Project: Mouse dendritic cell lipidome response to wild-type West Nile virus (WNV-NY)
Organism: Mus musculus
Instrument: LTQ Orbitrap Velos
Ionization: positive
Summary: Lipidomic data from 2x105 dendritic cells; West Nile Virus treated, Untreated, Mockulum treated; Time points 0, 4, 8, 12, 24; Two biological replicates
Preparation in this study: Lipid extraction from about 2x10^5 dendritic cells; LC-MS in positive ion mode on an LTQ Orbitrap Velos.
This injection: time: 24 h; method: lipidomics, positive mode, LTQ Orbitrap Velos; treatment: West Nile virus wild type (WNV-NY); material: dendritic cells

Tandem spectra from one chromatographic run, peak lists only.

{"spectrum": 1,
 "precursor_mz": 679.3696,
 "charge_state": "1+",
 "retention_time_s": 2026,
 "masses": [184.0731,206.0931,231.1295,241.1924,251.1730,278.1845,309.1848,313.1683,323.2888,335.2511,391.1942,398.2400,451.2286,463.3969,464.4225,477.1613,505.6169,507.7632,533.4716,535.3437,538.8535,563.0385,577.5748,594.3155,597.7017,616.6481,621.5922,623.2837,632.6878,643.7442,648.0238,659.1200,661.5949,662.5041,670.4110,673.9016],
 "heights": [68,34,39,51,35,42,38,36,46,64,34,999,34,57,66,53,60,59,79,62,145,41,65,40,33,56,99,155,43,31,61,42,311,317,34,55]}

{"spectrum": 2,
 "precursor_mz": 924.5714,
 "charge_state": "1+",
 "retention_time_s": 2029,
 "masses": [304.3481,340.2160,395.3511,451.2050,467.4146,474.5145,531.2418,605.8535,623.4192,642.8198,643.4670,644.3908,660.2594,661.3030,706.6178,722.1190,731.4697,766.6455,771.6190,778.3218,784.1708,807.3777,852.4259,861.3824,868.4678,869.6434,876.0775,880.7430,888.5603,891.1410,894.7461,906.2324,906.8892],
 "heights": [59,26,46,66,62,77,59,95,117,80,999,52,72,76,48,28,123,54,60,40,184,51,29,40,69,48,24,18,43,51,25,88,269]}

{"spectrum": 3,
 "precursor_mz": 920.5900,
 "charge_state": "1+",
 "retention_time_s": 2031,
 "masses": [581.6136,582.3628,583.3741,584.4996,637.4023,638.3624,639.3740,640.0530,642.5333,649.3566,677.6144,767.2513,794.5978,860.6051,898.6741,902.7286,904.0045,911.4895,912.5427,918.6289],
 "heights": [41,23,38,18,329,949,999,41,22,16,14,23,17,12,19,35,28,17,10,14]}

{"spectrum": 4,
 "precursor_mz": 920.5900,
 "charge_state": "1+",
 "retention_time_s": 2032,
 "masses": [311.2924,504.4423,582.4327,583.5022,637.3375,638.4051,639.3577,640.2954,730.6123,775.6194,780.3536,902.5582,903.7911],
 "heights": [25,11,20,46,247,718,999,19,11,12,15,13,33]}

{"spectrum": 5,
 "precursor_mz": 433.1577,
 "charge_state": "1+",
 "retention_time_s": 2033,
 "masses": [147.1189,159.0064,181.0346,187.0693,193.0663,215.1368,223.0280,227.0043,244.9661,271.1695,279.0611,313.3471,318.8640,320.9884,322.8960,335.1299,335.7709,377.0413,378.0265,415.2564],
 "heights": [12,27,13,17,13,94,88,27,103,82,279,21,19,327,40,379,13,999,20,90]}

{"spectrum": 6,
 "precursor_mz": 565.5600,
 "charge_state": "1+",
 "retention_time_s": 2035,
 "masses": [241.1315,249.2566,265.3102,266.2840,271.2312,279.1253,281.2808,282.2713,283.2325,284.2463,284.8902,309.3807,335.1414,509.1859,510.0091,547.6216,555.8234],
 "heights": [12,14,10,36,26,30,19,481,999,584,17,35,31,188,13,12,11]}

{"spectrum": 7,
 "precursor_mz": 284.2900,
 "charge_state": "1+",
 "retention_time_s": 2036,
 "masses": [100.1250,109.1476,111.0863,112.1171,114.0844,115.1412,129.1075,136.1502,137.1177,142.1013,143.0746,144.0396,149.1522,150.1315,152.0643,157.1881,163.1133,164.1027,172.1848,179.2234,185.1855,186.2190,192.2415,193.2096,199.1863,200.2391,214.2028,227.1967,228.2780,247.1967,248.2502,249.2349,250.0078,266.2427,267.2127,267.8639],
 "heights": [14,12,12,18,16,21,13,14,15,19,17,13,18,13,16,17,15,17,18,12,25,14,18,18,15,20,20,15,33,60,53,519,14,116,999,43]}

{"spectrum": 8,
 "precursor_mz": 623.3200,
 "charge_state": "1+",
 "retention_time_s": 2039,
 "masses": [133.1027,147.1180,148.1212,189.1651,190.1692,223.0547,239.0481,244.9995,246.0039,295.1117,296.1147,321.0312,322.0352,377.0940,378.0974,379.0979,433.1574,434.1605,435.1633,510.1860,566.2576,567.2640,623.3221],
 "heights": [5,30,18,11,8,6,6,18,5,12,13,11,5,15,22,11,103,207,100,6,6,5,999]}

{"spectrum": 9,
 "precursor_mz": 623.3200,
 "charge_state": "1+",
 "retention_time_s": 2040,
 "masses": [215.0598,216.1873,241.2064,242.2102,243.2728,244.2536,245.1231,271.2240,272.1827,273.2910,279.1493,280.1269,321.0685,335.1616,336.2487,337.1986,351.2480,352.2107,361.1794,377.2438,378.2170,417.2040,433.1878,434.1888,435.1652,453.1240,454.1438,455.1332,509.3031,510.2354,511.2453,565.4924,566.3592,567.3251,605.5577,614.9105],
 "heights": [44,32,43,42,26,25,23,58,69,58,30,40,31,63,121,76,25,23,33,48,73,320,264,458,152,27,50,29,41,205,320,37,305,999,39,23]}

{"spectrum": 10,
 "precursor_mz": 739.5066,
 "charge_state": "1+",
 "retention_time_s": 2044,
 "masses": [169.9729,203.1139,219.1093,303.1135,311.2481,388.2977,521.3326,522.4025,549.2911,683.4794,721.5537],
 "heights": [25,26,253,162,22,28,999,29,13,33,65]}

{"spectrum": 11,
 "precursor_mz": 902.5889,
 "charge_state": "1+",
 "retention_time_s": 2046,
 "masses": [279.2100,287.2791,343.2723,399.1857,415.1803,430.1843,470.3647,486.3305,522.0002,549.5059,550.1749,551.3511,603.5941,605.5946,607.2505,619.2090,621.3902,713.6373,749.2098,790.2878,810.3459,824.6613,839.6594,846.2457,847.2329,873.4268,874.4037,875.1437,884.6520,885.4852,889.5529],
 "heights": [113,49,65,298,468,50,155,271,58,79,999,129,275,88,84,78,809,66,88,211,29,116,109,185,68,189,46,73,263,282,29]}

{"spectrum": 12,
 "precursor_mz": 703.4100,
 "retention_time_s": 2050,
 "masses": [133.0870,135.0808,174.1476,177.1131,184.0746,191.1441,251.1913,260.1926,311.2967,321.6517,333.8051,356.0480,401.2147,402.2164,403.2177,436.7930,469.7650,482.3616],
 "heights": [163,36,16,53,999,184,17,18,501,17,18,16,27,27,32,15,21,17]}

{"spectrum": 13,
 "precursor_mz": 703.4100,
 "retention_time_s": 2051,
 "masses": [184.0538,191.1260,242.8433,283.3346,311.2805,312.3669,365.2291,401.2944,402.2338,403.3025,452.3027,459.3990,464.9975,487.0600,509.2676,525.0931,531.4016,544.2465,573.7881,574.4412,600.4771,630.3450,631.3136,643.5097,647.4092,651.6187,656.5110,659.6587,667.5205,671.9551,673.3979,684.8349,685.8303,686.4636,687.1539,694.9186],
 "heights": [178,94,14,20,317,17,16,37,33,34,30,12,15,13,30,16,13,162,26,65,77,449,17,16,69,14,32,15,16,20,42,34,288,999,37,319]}

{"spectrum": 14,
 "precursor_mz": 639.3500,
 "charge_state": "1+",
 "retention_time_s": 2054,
 "masses": [147.1178,331.1328,337.0252,338.0290,339.0291,358.2036,369.1866,377.0952,387.1952,393.0881,394.0922,395.0937,433.1576,471.1301,525.1816,526.1871,527.1901,582.2498,583.2531],
 "heights": [10,34,22,28,17,12,10,12,28,36,68,68,42,24,15,99,243,224,999]}

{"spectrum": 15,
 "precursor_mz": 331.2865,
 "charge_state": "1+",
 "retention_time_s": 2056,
 "masses": [98.9850,101.9790,102.1256,108.0454,144.1189,175.0170,176.9892,207.1695,227.9943,230.2330,236.2812,269.9575,305.6963,313.2529,322.7727,329.1592],
 "heights": [999,53,59,693,62,640,144,61,77,59,68,59,74,89,79,103]}

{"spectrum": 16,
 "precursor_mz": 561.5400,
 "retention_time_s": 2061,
 "masses": [245.2480,255.1665,263.2440,280.2474,281.2169,282.2791,323.3173,371.4546,403.2835,404.2746,406.7174,411.3029,421.1192,449.1747,455.5188,457.4462,458.4544,459.4372,477.4850,489.4691,499.5769,501.3359,502.5840,503.4253,505.3002,515.5323,523.4335,525.6164,526.5640,531.2723,541.1885,543.4917,544.4926,545.3250,546.0080,552.4354],
 "heights": [260,60,327,999,77,486,107,56,59,59,57,81,159,66,63,635,323,86,56,65,102,284,62,143,154,72,71,221,412,396,73,768,878,128,56,53]}

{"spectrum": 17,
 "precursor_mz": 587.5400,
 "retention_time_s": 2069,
 "masses": [241.2589,282.2402,289.2945,321.3499,323.2361,333.2148,340.8257,370.2910,371.0417,375.4011,378.9271,383.1628,395.4735,412.4109,424.4568,439.0634,447.0908,450.6611,476.9303,485.5692,490.4694,514.4628,515.3254,525.5730,527.3161,529.3333,530.4431,531.4519,544.5179,551.4703,552.6136,555.4952,565.2039,565.9197,569.6271,570.5690],
 "heights": [175,105,130,100,169,96,148,727,229,121,103,105,158,145,122,186,103,132,254,168,115,95,296,201,158,93,139,412,137,207,196,120,119,152,999,176]}

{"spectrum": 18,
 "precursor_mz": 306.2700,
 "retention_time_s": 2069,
 "masses": [114.8884,202.8443,306.2677],
 "heights": [44,47,999]}

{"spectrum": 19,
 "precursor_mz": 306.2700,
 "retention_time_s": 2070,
 "masses": [112.0774,121.1281,132.9983,151.0909,180.1681,215.2661,235.1674,248.2810,249.1061,271.1942,288.2838,289.3283,289.9994,292.3598,297.0984],
 "heights": [60,80,53,112,43,118,116,89,101,199,516,999,116,127,176]}

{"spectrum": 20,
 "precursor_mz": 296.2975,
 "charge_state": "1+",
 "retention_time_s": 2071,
 "masses": [111.1221,114.0657,124.1276,125.1259,135.1405,139.1019,142.0865,149.0914,152.1791,153.1498,155.1473,156.1232,163.1728,167.2166,170.1952,184.2267,184.8605,195.2250,198.1403,207.1387,212.1660,226.2606,233.2794,236.2891,240.2268,241.1311,243.2848,247.2532,251.2524,254.2804,265.2746,267.2222,278.2403,279.2206,280.1042,296.2977],
 "heights": [60,187,21,81,86,35,305,69,25,58,19,349,66,45,382,338,26,30,368,44,208,326,63,33,436,30,46,999,34,73,775,19,197,912,56,581]}

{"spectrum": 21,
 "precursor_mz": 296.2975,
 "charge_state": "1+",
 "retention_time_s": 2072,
 "masses": [86.0921,111.1319,114.1221,121.1293,123.1643,125.0981,128.1506,135.1701,139.1783,142.0679,149.1801,152.0662,153.1847,156.1504,163.1840,167.1441,181.2276,184.1738,195.2119,198.1821,209.2599,212.2682,226.2290,228.2063,239.1914,240.2439,241.0303,247.2282,248.0275,254.2927,265.2969,266.2185,267.2516,269.1743,278.2485,279.2137],
 "heights": [22,66,190,55,50,34,360,87,58,421,96,23,41,357,134,18,24,264,39,397,20,441,476,18,23,333,18,945,23,119,782,26,17,19,228,999]}

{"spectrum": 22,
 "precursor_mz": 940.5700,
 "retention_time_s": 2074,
 "masses": [223.2249,319.9076,411.3074,439.4640,561.6317,566.2957,573.3937,621.6641,630.5775,658.4178,660.6996,737.0795,758.5435,777.2314,779.2881,826.3188,855.3884,878.5129,894.7115,896.4399,904.8182,908.5886,920.4711,923.5365],
 "heights": [445,430,153,135,202,367,232,764,490,784,208,137,620,842,562,484,306,385,301,475,378,335,271,999]}

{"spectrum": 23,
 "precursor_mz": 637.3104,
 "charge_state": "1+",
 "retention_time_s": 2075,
 "masses": [147.1180,239.0485,295.1119,337.0261,393.0896,469.1216,525.1842,581.2479,637.3092],
 "heights": [15,11,12,49,150,29,312,999,169]}

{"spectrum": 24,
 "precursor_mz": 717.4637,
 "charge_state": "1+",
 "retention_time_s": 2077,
 "masses": [191.1151,311.2803,312.1600,349.2070,410.2553,435.1375,436.1964,466.3548,508.3633,532.2389,566.8541,576.3086,588.4753,624.3899,635.4564,643.8103,644.4747,659.3328,661.4121,668.3611,673.4730,693.1171,695.1533,695.8660,699.4926,700.4972,701.1919],
 "heights": [48,82,13,10,40,14,13,13,38,31,13,33,22,11,11,26,237,10,21,10,11,15,28,15,144,999,18]}

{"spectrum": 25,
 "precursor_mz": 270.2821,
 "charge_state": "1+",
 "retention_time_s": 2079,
 "masses": [83.1152,149.1690,158.1440,158.9297,163.1227,185.1930,194.1620,211.2377,213.0542,214.1554,215.2340,234.2963,235.2088,242.0420,243.2509,251.1916,252.1606,253.1918,266.2335],
 "heights": [17,42,999,52,19,29,18,38,14,18,35,103,45,22,21,25,221,174,20]}

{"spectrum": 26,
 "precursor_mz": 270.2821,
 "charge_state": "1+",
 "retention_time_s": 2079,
 "masses": [83.1106,126.1211,127.1450,135.0515,140.1798,154.1641,157.1660,159.1554,160.1567,171.0832,172.0794,193.1050,198.9426,213.1588,214.1400,215.1005,215.8392,216.7672,220.1655,223.0772,234.2590,235.1262,238.2889,242.2567,252.2157,253.2736],
 "heights": [192,44,54,174,44,38,49,361,66,65,61,59,70,66,119,113,124,40,70,52,232,141,91,156,999,655]}

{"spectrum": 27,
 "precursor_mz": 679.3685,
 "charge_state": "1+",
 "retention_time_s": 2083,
 "masses": [177.0801,178.0574,209.0327,264.0079,310.6787,339.3352,398.1890,409.2192,423.3658,461.2643,489.3567,491.2404,517.2706,529.3894,535.5551,537.3384,538.5645,547.4411,550.3878,591.6001,605.3559,606.5299,607.5959,621.3926,622.2908,623.3969,631.8694,635.3986,641.5602,643.6207,644.5540,647.5552,651.5579,660.3865,661.4425,662.5508],
 "heights": [204,246,156,108,94,131,999,106,151,116,151,250,153,154,70,118,264,79,201,127,82,67,62,176,94,367,70,99,65,87,217,240,132,103,597,579]}

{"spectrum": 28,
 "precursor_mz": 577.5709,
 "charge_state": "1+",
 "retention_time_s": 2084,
 "masses": [95.0867,106.8701,132.1063,250.0914,282.2771,294.2810,427.4691,481.6949,514.6612],
 "heights": [999,762,772,704,976,990,790,856,798]}

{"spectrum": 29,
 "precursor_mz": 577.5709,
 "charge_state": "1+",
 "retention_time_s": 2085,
 "masses": [255.0169,265.1775,267.3027,281.1999,293.1929,295.3122,296.3384,314.1898,321.1755,349.2758,379.8368,435.9413,436.6510,437.5251,442.3025,461.4073,479.2797,493.4726,503.6642,505.4789,513.9782,517.7179,518.5289,521.2603,533.4983,534.5139,536.9324,541.5562,542.6073,548.3268,549.3867,559.4563,560.5032,561.5766,567.0502,568.9166],
 "heights": [81,128,102,69,145,195,719,76,95,85,83,79,99,303,105,69,108,118,89,231,170,120,83,158,66,73,70,113,243,128,131,999,777,168,70,160]}

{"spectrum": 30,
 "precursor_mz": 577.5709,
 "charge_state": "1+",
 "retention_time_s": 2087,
 "masses": [247.1658,251.1086,267.1192,275.1924,279.3211,296.3245,297.2148,327.2696,341.3750,347.3168,348.1870,404.1567,435.4304,483.4560,487.7957,488.4821,489.5428,490.4721,503.5540,505.5618,506.4812,507.3610,517.4926,518.6017,521.4141,523.5280,531.5442,532.2941,536.2945,545.6925,547.5109,559.4681,560.5090,561.6458,568.2020,568.9953],
 "heights": [86,56,67,63,61,706,107,53,93,61,77,69,169,62,81,69,213,57,168,157,56,64,249,51,84,133,132,117,63,97,81,975,999,176,107,120]}

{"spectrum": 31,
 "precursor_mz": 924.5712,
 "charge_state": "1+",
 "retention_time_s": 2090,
 "masses": [327.2314,480.2630,485.2862,507.3188,554.3574,580.6353,609.4709,613.2589,643.4288,651.6610,682.6809,684.4574,685.4066,706.6002,747.3962,799.4235,824.6498,861.7250,868.3297,869.9325,871.6886,875.6710,880.7274,884.2361,889.1552,902.0752,905.0751,906.6521,907.7266],
 "heights": [73,78,91,170,80,215,109,72,999,93,136,96,86,455,128,69,175,101,303,118,277,156,314,283,93,91,130,239,212]}

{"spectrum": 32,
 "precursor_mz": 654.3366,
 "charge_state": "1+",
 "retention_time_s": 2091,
 "masses": [110.9046,117.0555,125.0970,161.0800,171.1035,185.1243,276.9864,283.2651,311.2955,312.8230,317.7110,372.1784,373.1772,377.1956,388.0522,428.1774,488.1094,488.4091,581.2461,589.4879,598.2224,637.3054],
 "heights": [18,182,49,27,32,16,20,999,97,18,19,31,212,65,17,15,20,19,57,18,69,63]}

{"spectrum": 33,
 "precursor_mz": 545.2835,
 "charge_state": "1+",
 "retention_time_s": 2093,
 "masses": [215.0926,228.9927,242.1026,254.9716,271.2720,285.3187,286.1018,325.2292,357.1504,366.8406,381.2465,396.4496,413.0873,415.4213,416.2203,425.4575,431.4281,433.1858,435.1843,441.2269,443.5042,447.5011,449.0949,456.4902,457.4306,471.1300,473.3512,485.4354,487.4355,489.2425,491.4200,495.7147,510.2108,527.3311,528.1635,535.4183],
 "heights": [12,24,12,27,16,12,11,41,27,19,14,11,14,11,13,12,15,17,999,19,13,14,16,11,15,23,12,30,50,275,34,31,21,142,69,17]}

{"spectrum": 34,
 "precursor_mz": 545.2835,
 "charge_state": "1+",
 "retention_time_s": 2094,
 "masses": [155.0174,177.1783,241.0803,256.1511,264.0561,267.0203,283.1957,285.0869,316.3459,325.2969,349.2794,379.1101,381.2181,384.2837,394.3248,415.4306,419.4859,422.2694,431.2620,435.2318,436.0459,465.4368,485.2209,487.4288,489.2912,490.6827,499.4469,500.3387,501.3527,503.3416,510.5503,518.0418,527.3130,528.1332],
 "heights": [14,11,12,16,16,19,11,32,11,57,10,21,38,10,15,14,13,10,21,999,19,10,33,23,281,11,11,11,18,32,27,13,113,83]}

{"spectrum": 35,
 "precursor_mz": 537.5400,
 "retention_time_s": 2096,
 "masses": [184.1480,247.2254,256.2469,265.2932,281.1198,282.2428,283.2289,299.2264,309.2617,365.1707,425.1704,443.3973,447.4239,481.1878,504.1696,505.1120,519.5640,520.2319,521.1649],
 "heights": [15,10,416,25,117,999,36,24,16,24,14,12,11,45,106,75,89,301,189]}

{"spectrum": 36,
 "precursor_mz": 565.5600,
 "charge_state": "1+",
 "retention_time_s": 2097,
 "masses": [97.0773,153.0019,160.8232,171.8448,215.1445,223.0535,229.9587,271.2060,279.1150,327.8199,335.1614,339.8113,370.2130,413.3368,453.1261,509.1927,538.7657],
 "heights": [251,330,271,333,528,553,355,542,649,338,298,288,334,303,503,999,280]}

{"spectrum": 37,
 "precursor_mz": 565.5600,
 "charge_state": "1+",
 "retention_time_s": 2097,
 "masses": [215.1494,241.1316,243.0651,265.2443,267.3182,271.2268,279.1534,282.2677,283.2425,284.2350,285.0162,309.3069,310.3500,327.3494,335.1859,389.2903,453.1625,505.5309,508.2328,509.1626,509.8360,547.3162,548.4456],
 "heights": [25,13,11,28,17,31,34,581,999,475,21,17,11,17,57,12,26,12,22,459,19,21,18]}

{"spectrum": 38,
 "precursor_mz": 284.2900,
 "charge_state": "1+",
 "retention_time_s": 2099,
 "masses": [97.0645,129.1292,136.1163,137.1590,139.1479,143.1299,149.1552,150.1198,151.1643,152.1931,156.0970,157.1596,171.1911,172.2062,185.1650,186.2012,196.1860,199.2164,200.2394,211.2409,213.2560,214.2522,227.2054,228.2616,248.2805,249.2602,250.1483,266.2546,267.2682],
 "heights": [15,32,16,17,12,19,10,17,26,13,15,21,19,17,12,24,10,23,18,24,15,25,24,16,49,445,10,150,999]}

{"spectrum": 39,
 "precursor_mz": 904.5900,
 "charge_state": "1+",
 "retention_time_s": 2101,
 "masses": [282.2632,297.2251,309.0398,433.4143,488.5107,578.7633,605.8502,616.4188,622.7908,623.5027,642.0327,652.4502,655.4398,658.7695,672.6941,685.6250,696.7635,711.3279,755.4294,757.9658,772.5989,815.6732,819.2783,848.4260,868.3492,869.4849,886.7117,887.9569],
 "heights": [144,48,237,39,304,191,145,92,434,999,73,83,145,318,87,82,112,240,101,153,45,70,61,105,112,116,601,268]}

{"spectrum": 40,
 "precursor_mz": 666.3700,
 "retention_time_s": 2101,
 "masses": [133.0871,177.1137,215.1447,223.0539,271.2079,279.1169,311.2970,335.1797,453.1259,509.1894,565.2526,621.3156],
 "heights": [87,29,13,11,41,43,310,95,21,219,203,999]}
